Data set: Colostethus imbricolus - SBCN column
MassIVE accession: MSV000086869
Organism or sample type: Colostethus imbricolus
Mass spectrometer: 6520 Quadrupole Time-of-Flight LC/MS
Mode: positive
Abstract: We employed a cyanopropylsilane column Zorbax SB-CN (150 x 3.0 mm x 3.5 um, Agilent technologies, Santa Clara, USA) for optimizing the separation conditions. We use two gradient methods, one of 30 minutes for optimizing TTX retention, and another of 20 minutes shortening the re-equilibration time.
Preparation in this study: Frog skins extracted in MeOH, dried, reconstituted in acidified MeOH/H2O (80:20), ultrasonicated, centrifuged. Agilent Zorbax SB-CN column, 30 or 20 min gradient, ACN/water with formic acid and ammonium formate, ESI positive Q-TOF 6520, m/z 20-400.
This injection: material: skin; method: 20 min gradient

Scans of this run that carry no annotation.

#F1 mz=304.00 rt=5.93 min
'44.0572','39'
'65.0377','55'
'65.0862','5'
'91.0554','100'
'91.1045','7'
'130.1222','23'
'134.0518','5'
'177.1166','29'
'263.0036','7'

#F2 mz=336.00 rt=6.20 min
'45.0321','53'
'45.0637','9'
'89.0619','100'
'89.1103','10'
'134.0828','12'
'147.0811','11'

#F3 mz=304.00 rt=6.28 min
'91.0531','100'
'212.2429','28'

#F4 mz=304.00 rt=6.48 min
'91.0541','100'
'114.0965','65'
'121.0622','5'
'135.0751','39'
'212.2472','12'
